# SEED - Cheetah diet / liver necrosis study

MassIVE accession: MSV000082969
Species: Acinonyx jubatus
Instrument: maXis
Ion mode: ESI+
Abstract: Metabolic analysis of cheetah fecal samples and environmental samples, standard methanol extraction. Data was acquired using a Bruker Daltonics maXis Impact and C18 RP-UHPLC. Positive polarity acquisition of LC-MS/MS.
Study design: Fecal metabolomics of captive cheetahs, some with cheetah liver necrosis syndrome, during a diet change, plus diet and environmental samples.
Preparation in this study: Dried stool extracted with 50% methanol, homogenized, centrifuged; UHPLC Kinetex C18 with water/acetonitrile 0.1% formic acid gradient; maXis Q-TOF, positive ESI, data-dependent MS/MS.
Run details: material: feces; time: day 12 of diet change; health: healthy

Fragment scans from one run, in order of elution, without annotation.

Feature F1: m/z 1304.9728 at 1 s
m/z (Th), Intensity
681.9546, 2.2
683.9530, 19.1
684.9478, 2.4
685.9533, 14.1
701.8464, 2.1
701.9613, 100.0
702.9632, 17.8
703.9606, 45.2
704.9684, 5.5
711.9547, 16.8
712.9535, 4.1
713.9570, 13.2
1304.9772, 23.1

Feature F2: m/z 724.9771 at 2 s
m/z (Th), Intensity
540.9929, 4.6
582.0141, 8.6
602.0201, 8.9
622.0314, 4.6
639.9570, 5.1
663.9407, 9.8
681.9486, 15.3
683.9518, 24.5
684.9619, 5.2
685.9534, 10.7
701.8911, 6.2
701.9606, 100.0
702.9635, 17.1
703.9580, 53.4
704.9651, 8.6
711.9576, 23.2
712.9476, 4.4
713.9571, 8.9
724.9709, 9.3

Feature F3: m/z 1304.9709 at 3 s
m/z (Th), Intensity
681.9532, 2.3
683.9507, 18.4
684.9607, 4.0
685.9526, 7.4
701.9612, 100.0
702.9640, 12.8
703.9598, 39.4
704.9566, 5.3
711.9567, 17.0
712.9654, 3.1
713.9546, 8.8
1304.9716, 21.0

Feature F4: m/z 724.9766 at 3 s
m/z (Th), Intensity
582.0160, 10.3
602.0216, 13.7
663.9476, 4.6
665.9326, 5.0
681.9525, 17.2
683.9536, 28.4
685.9490, 10.8
701.9572, 100.0
702.9655, 19.0
703.9587, 72.5
704.9459, 6.1
711.9583, 33.5
713.9548, 17.8

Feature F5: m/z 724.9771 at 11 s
m/z (Th), Intensity
582.0219, 9.2
602.0284, 14.4
637.9479, 2.6
643.9454, 2.0
661.9449, 2.2
663.9509, 4.2
665.9448, 2.6
677.9556, 2.2
681.9547, 14.3
683.9511, 29.0
684.9607, 5.3
685.9459, 11.7
701.8635, 2.2
701.9597, 100.0
702.9707, 14.9
703.9583, 45.6
704.9592, 4.0
711.9561, 28.8
712.9604, 4.5
713.9556, 12.6
724.9713, 10.9

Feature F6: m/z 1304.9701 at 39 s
m/z (Th), Intensity
683.9482, 22.3
685.9541, 8.8
701.9605, 100.0
702.9639, 11.4
703.8981, 5.1
703.9565, 42.9
704.9622, 5.3
711.9570, 17.2
712.9586, 4.0
713.9465, 8.3

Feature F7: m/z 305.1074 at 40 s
m/z (Th), Intensity
120.0811, 26.8
121.0838, 5.2
121.9935, 2.4
124.0843, 2.4
149.0126, 2.4
182.0032, 67.5
183.0052, 2.9
184.0184, 100.0
185.0201, 6.4
186.0174, 39.9
187.0169, 5.0
198.0003, 3.9
200.0129, 20.6
201.0158, 2.6
202.0266, 24.8
203.0217, 3.0
204.0274, 14.7
210.0094, 3.9

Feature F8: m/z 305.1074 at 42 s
m/z (Th), Intensity
84.9605, 4.3
91.0567, 2.7
120.0807, 32.2
136.0761, 3.4
182.0032, 69.9
184.0172, 100.0
185.0173, 3.8
186.0161, 35.4
187.0255, 2.7
191.1045, 2.8
198.0005, 4.2
200.0126, 27.4
202.0269, 30.5
204.0276, 6.6
205.0372, 2.7
210.0054, 3.5
212.0043, 3.4

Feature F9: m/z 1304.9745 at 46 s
m/z (Th), Intensity
683.8876, 2.4
683.9503, 19.1
684.9506, 4.3
685.9512, 9.4
686.9485, 2.6
701.9603, 100.0
702.9666, 13.9
703.9584, 40.8
704.9603, 4.1
711.9570, 14.0
712.9628, 2.8
713.9548, 10.3
1304.9678, 15.4

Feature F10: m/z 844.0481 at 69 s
m/z (Th), Intensity
159.0914, 2.0
221.0130, 9.3
222.0212, 2.2
223.0289, 100.0
224.0339, 13.7
225.0262, 42.9
226.0296, 3.4
239.0260, 5.4
241.0383, 16.3
242.0447, 2.8
243.0368, 9.6

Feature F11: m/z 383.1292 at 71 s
m/z (Th), Intensity
130.0667, 2.0
159.0923, 5.9
221.0138, 33.2
222.0168, 4.6
223.0287, 100.0
224.0318, 11.1
225.0277, 41.2
226.0309, 3.8
239.0246, 15.5
241.0364, 18.2
243.0385, 5.6

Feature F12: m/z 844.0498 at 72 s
m/z (Th), Intensity
221.0130, 8.0
223.0295, 100.0
224.0307, 12.0
225.0273, 43.1
226.0317, 6.9
239.0258, 3.3
241.0401, 23.7
242.0421, 2.8
243.0390, 6.6
622.0251, 2.1

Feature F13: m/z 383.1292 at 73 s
m/z (Th), Intensity
144.0824, 4.1
159.0915, 9.3
221.0137, 38.9
222.0163, 4.4
223.0290, 100.0
224.0321, 12.5
225.0268, 46.4
226.0288, 2.1
239.0231, 16.3
240.0277, 3.1
241.0385, 19.4
242.0424, 2.6
243.0368, 6.6

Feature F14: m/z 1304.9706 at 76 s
m/z (Th), Intensity
683.9517, 18.6
684.9571, 3.2
685.9544, 6.5
701.9626, 100.0
702.9664, 9.3
703.9609, 41.7
704.9240, 2.4
704.9629, 3.2
711.9531, 20.0
713.9510, 9.0
1304.9646, 17.5

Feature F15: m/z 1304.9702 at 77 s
m/z (Th), Intensity
681.9531, 4.9
683.9478, 22.8
684.9567, 2.9
685.9511, 12.8
701.9608, 100.0
702.9649, 12.7
703.9614, 41.5
704.9562, 4.6
711.9608, 19.0
712.9519, 2.2
713.9518, 7.8
1304.9733, 19.8

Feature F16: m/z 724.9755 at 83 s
m/z (Th), Intensity
683.9550, 21.1
685.9414, 17.1
686.9614, 5.2
701.9566, 100.0
702.9645, 15.1
703.9567, 36.1
704.9620, 8.7
711.9615, 14.4
713.9648, 7.5
724.9760, 5.8

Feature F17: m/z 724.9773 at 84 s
m/z (Th), Intensity
541.0013, 4.1
582.0154, 5.9
602.0195, 5.6
661.9510, 4.3
663.9423, 5.2
681.9492, 10.0
683.9549, 25.4
684.3072, 4.2
685.9412, 7.3
701.9587, 100.0
702.9705, 13.7
703.9598, 41.1
704.9811, 5.8
711.9600, 18.1
713.9534, 17.0

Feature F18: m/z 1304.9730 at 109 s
m/z (Th), Intensity
681.9500, 2.5
683.9485, 21.5
684.9606, 2.8
685.9427, 10.7
686.9442, 2.5
701.9609, 100.0
702.9653, 12.2
703.9580, 38.7
704.9609, 6.5
711.9570, 18.8
712.9631, 2.8
713.9553, 9.4
1304.9722, 18.8

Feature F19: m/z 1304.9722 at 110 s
m/z (Th), Intensity
681.9584, 5.6
683.9478, 16.8
684.9462, 2.5
685.9601, 8.4
701.9620, 100.0
702.9642, 15.1
703.9605, 46.8
704.9614, 5.7
711.9592, 21.3
712.9546, 3.3
713.9572, 10.3
1304.9702, 23.2

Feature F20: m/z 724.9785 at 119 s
m/z (Th), Intensity
582.0042, 8.1
602.0237, 10.6
661.9401, 5.3
681.9547, 5.2
683.9524, 25.9
684.9555, 6.1
685.9525, 13.1
701.9609, 100.0
702.9666, 11.1
703.9666, 36.9
704.9565, 8.6
711.9461, 14.5
713.9462, 5.3
724.9846, 5.0

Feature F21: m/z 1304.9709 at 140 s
m/z (Th), Intensity
602.0190, 2.2
622.0226, 2.9
683.9507, 23.3
684.9559, 2.1
685.9458, 9.6
701.8682, 2.4
701.9617, 100.0
702.9635, 21.0
703.9590, 43.1
704.9632, 5.8
711.9578, 17.0
712.9648, 4.5
713.9550, 9.3
714.9550, 3.2
1304.9718, 20.8

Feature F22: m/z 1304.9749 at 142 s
m/z (Th), Intensity
683.9512, 26.4
684.9655, 4.4
685.9533, 8.7
701.8660, 3.2
701.9615, 100.0
702.9666, 12.6
703.9605, 49.1
704.9565, 6.2
711.9542, 26.4
712.9658, 4.0
713.9572, 12.5
714.9643, 2.8
1304.9762, 22.4

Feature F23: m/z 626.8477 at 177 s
m/z (Th), Intensity
72.0819, 4.2
129.1046, 4.8
185.1671, 4.4
203.1129, 5.9
269.1268, 3.5
274.9365, 4.5
300.1520, 6.3
340.1990, 3.9
478.9931, 7.1
479.9884, 3.8
540.0089, 4.5
541.0035, 4.2
542.0057, 6.8
560.0291, 7.6
613.3323, 3.6
622.0259, 6.5
623.0296, 44.3
624.0358, 100.0
625.0377, 20.7

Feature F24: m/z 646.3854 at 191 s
m/z (Th), Intensity
84.0455, 4.5
86.0970, 26.5
87.0991, 4.5
183.1502, 5.1
187.0714, 28.8
187.1460, 13.0
197.1279, 18.8
199.1819, 83.5
200.1829, 8.0
203.1042, 13.9
205.0820, 19.1
215.1413, 25.1
217.1205, 4.3
227.1751, 100.0
228.1788, 18.8
231.0985, 28.6
288.1234, 5.9
306.1276, 25.0
307.1236, 4.6
310.2086, 6.0
326.1715, 16.7
328.2255, 5.0
340.2618, 24.7
341.2647, 5.0
344.1802, 7.4
356.2151, 4.6
385.1394, 4.7
401.2034, 10.2
402.2043, 4.8
419.2146, 11.7
420.2197, 5.6
423.2987, 10.8
441.3059, 16.1
552.3395, 10.2
553.3412, 5.1
570.3484, 5.0

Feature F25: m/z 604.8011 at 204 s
m/z (Th), Intensity
70.0671, 18.2
84.0841, 9.2
86.0976, 8.4
120.0818, 88.8
121.0831, 11.2
129.1013, 34.0
136.0786, 8.1
146.0598, 16.5
155.0803, 9.3
159.0931, 14.9
162.0952, 8.6
171.1119, 9.7
181.0969, 14.5
188.0711, 100.0
189.0749, 10.0
199.1079, 11.3
205.0957, 40.9
207.1122, 53.4
209.0931, 8.8
217.0986, 18.6
226.1178, 9.2
229.1579, 7.8
235.1039, 12.4
244.1289, 20.4
263.1446, 9.5
294.1790, 9.5
295.1738, 9.8
318.1456, 8.3
319.1833, 8.4
331.1271, 8.0
358.1746, 8.9
418.1603, 9.0
478.7435, 9.4
516.2797, 9.9
517.2804, 8.6
556.2618, 8.8

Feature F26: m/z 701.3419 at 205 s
m/z (Th), Intensity
86.0973, 13.5
104.0532, 22.0
132.1025, 3.4
136.0745, 4.9
146.0620, 4.9
159.0592, 29.7
162.0576, 5.9
172.0417, 3.6
189.0691, 7.8
201.0690, 4.9
215.1389, 29.7
216.1406, 4.6
217.1174, 3.3
220.1334, 29.5
221.1352, 5.5
225.1605, 6.2
245.1882, 15.7
248.0717, 6.3
248.1275, 24.6
267.1160, 42.1
268.1202, 7.3
271.1628, 3.8
275.1384, 9.9
276.0676, 4.8
293.0953, 100.0
294.1002, 17.3
295.0908, 4.8
301.1506, 15.1
302.1526, 11.9
309.1306, 3.3
311.1029, 4.1
335.1053, 4.1
406.1782, 26.3
407.1818, 10.3
537.2777, 7.7
555.2867, 7.3

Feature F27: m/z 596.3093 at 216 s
m/z (Th), Intensity
70.0673, 7.7
86.0965, 3.8
120.0822, 4.5
136.0767, 19.9
215.1385, 3.4
217.1335, 42.7
218.1379, 9.2
223.1077, 31.6
224.1064, 3.6
245.1293, 44.3
246.1328, 3.4
249.1618, 18.7
250.1656, 4.4
277.1541, 6.5
320.1599, 100.0
321.1634, 12.0
322.1643, 2.9
358.2119, 2.9
379.2023, 3.2

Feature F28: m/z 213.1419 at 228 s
m/z (Th), Intensity
84.9604, 13.7
90.9041, 15.6
95.0072, 23.9
96.0083, 5.7
100.0225, 4.5
111.0381, 64.9
112.0403, 4.1
113.0167, 38.3
119.0305, 3.7
127.0330, 19.9
129.0485, 100.0
130.0494, 13.2
131.0270, 15.8
131.9310, 10.0
132.0325, 3.0
145.0428, 22.0
146.0458, 3.0
147.0212, 3.2
149.9439, 5.0
177.0867, 6.1
179.0991, 11.6
195.0946, 6.0
195.1314, 17.5
196.1296, 4.6
197.1108, 6.1
213.1414, 22.3

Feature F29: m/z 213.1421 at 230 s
m/z (Th), Intensity
69.0457, 3.9
77.0074, 4.5
84.9597, 6.5
90.9037, 6.7
95.0064, 26.5
96.0106, 2.4
102.9715, 2.6
111.0377, 67.9
112.0363, 3.4
113.0177, 35.4
114.0216, 3.1
115.0196, 2.2
127.0325, 25.1
129.0480, 100.0
130.0512, 9.1
131.0281, 13.6
131.9288, 6.5
133.9255, 4.1
143.0628, 2.8
145.0429, 28.5
147.0212, 2.5
147.0410, 2.2
148.0645, 2.2
153.0856, 2.6
170.9654, 2.3
175.0702, 3.2
177.0837, 3.1
179.1012, 5.5
195.0924, 2.6
195.1314, 22.4
197.1081, 4.1
213.1429, 20.0

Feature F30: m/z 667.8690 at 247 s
m/z (Th), Intensity
70.0672, 5.0
169.1353, 11.1
172.0753, 4.9
183.1512, 3.7
197.1270, 6.8
202.0757, 3.0
211.1464, 9.0
229.1549, 100.0
230.1539, 6.0
241.0971, 5.7
325.1439, 3.5
379.2662, 3.2
407.2682, 7.5
442.1982, 3.1
506.3426, 3.2
540.0155, 3.7
541.2673, 4.2
584.2307, 4.2
622.0286, 39.0
623.0254, 4.3

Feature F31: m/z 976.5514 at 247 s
m/z (Th), Intensity
296.1643, 7.0
332.1987, 7.1
445.2821, 5.3
532.2786, 100.0
533.2758, 30.1
534.2853, 6.7
542.3230, 7.3
976.5535, 21.0

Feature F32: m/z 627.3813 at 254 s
m/z (Th), Intensity
227.1570, 4.2
229.1556, 26.2
272.1771, 15.6
273.1767, 5.9
300.1716, 21.6
301.1747, 6.9
542.0173, 6.4
622.0300, 12.2
623.0350, 5.0
624.0338, 100.0
625.0315, 24.0

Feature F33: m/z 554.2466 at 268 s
m/z (Th), Intensity
518.2289, 4.7
536.2405, 12.9
554.2470, 100.0

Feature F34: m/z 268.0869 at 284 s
m/z (Th), Intensity
62.9317, 3.0
84.9605, 3.5
103.9553, 4.9
105.9550, 2.1
121.9658, 8.1
123.9669, 3.6
131.9639, 2.2
147.1191, 2.2
147.9820, 35.5
149.9792, 15.6
157.9771, 11.5
159.9772, 6.5
163.0060, 4.9
170.9974, 7.6
172.9977, 4.7
186.0226, 3.0
197.0138, 100.0
198.0164, 6.2
199.0117, 34.0
212.0370, 31.5
213.0380, 4.1
214.0354, 15.6
227.0595, 2.2
229.0594, 2.1

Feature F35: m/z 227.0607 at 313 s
m/z (Th), Intensity
64.9291, 3.3
72.9390, 3.4
84.9605, 7.0
143.9194, 6.1
147.9818, 100.0
149.9807, 24.2
150.9839, 3.8
157.9780, 49.5
158.9735, 3.6
159.9771, 19.5
161.9968, 3.3
163.0056, 3.6
197.0122, 26.4
198.0191, 3.8
199.0133, 13.4

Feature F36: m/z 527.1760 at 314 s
m/z (Th), Intensity
115.9592, 5.3
141.9600, 5.0
161.1340, 4.3
201.1665, 5.3
245.0505, 5.6
267.0357, 5.6
357.2808, 4.2
395.2283, 5.2
409.1859, 8.3
410.2021, 12.5
411.1980, 100.0
412.2045, 22.9
413.1981, 6.5
413.2330, 5.1
426.1950, 4.4
427.1814, 7.2
427.2086, 8.2
429.2073, 34.4
430.2156, 11.7
449.2603, 4.2
493.1911, 7.9
506.3742, 5.9
511.2122, 8.3
527.1836, 5.0

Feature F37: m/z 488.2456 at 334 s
m/z (Th), Intensity
307.1208, 6.1
309.1306, 5.5
354.1598, 9.0
359.1451, 5.1
383.1660, 5.5
407.1766, 7.9
409.1832, 28.8
410.1883, 5.7
411.1959, 100.0
412.2025, 23.5
413.2366, 12.8
423.1689, 4.9
425.1813, 5.6
427.1988, 11.3
428.1950, 6.8
429.1262, 6.9
429.2088, 95.5
430.2163, 27.7
431.2446, 19.3
445.2047, 9.2
447.2224, 17.3
465.2289, 5.1
473.3587, 6.2

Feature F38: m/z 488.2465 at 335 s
m/z (Th), Intensity
135.1188, 5.0
179.0712, 4.5
335.1484, 5.5
363.1766, 7.4
393.1581, 8.0
395.1581, 6.4
405.2003, 6.1
407.1732, 7.7
408.1784, 5.4
409.1413, 5.3
409.1995, 15.6
410.1917, 12.5
411.1976, 100.0
412.2018, 37.8
413.2283, 6.7
427.1920, 18.7
428.2039, 5.3
429.2111, 74.8
430.2133, 30.2
441.3302, 5.0
443.1861, 5.5
445.2056, 17.7
446.2114, 6.9
447.2178, 22.5
448.2194, 7.0
463.2100, 5.3

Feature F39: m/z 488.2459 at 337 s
m/z (Th), Intensity
187.1506, 3.3
203.0506, 3.6
307.1197, 4.1
311.1436, 3.8
333.1260, 4.4
335.1414, 7.6
337.1566, 3.9
338.1685, 3.2
343.1334, 3.1
357.2765, 3.5
358.2868, 3.7
359.1575, 3.9
363.1773, 6.2
373.1767, 4.9
391.1783, 4.1
393.1721, 5.3
395.1725, 4.2
396.1704, 4.4
401.1700, 3.5
407.1681, 14.1
409.1867, 21.7
410.1970, 8.7
411.1989, 100.0
412.2007, 28.2
413.2001, 6.1
427.1967, 14.1
428.2086, 8.0
429.2099, 77.1
430.2149, 25.9
431.2235, 6.7
445.2050, 12.5
446.1992, 3.5
447.2208, 17.4
448.2216, 4.4
449.2231, 3.4
463.2207, 10.6

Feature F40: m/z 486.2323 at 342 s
m/z (Th), Intensity
343.1334, 4.7
423.1627, 12.3
425.1817, 5.7
427.2183, 13.0
441.1810, 8.0
443.1870, 79.2
444.1848, 19.5
445.1883, 13.2
445.2246, 9.7
446.1995, 5.7
461.1981, 100.0
462.2020, 29.3
463.2010, 13.0
464.2128, 5.0
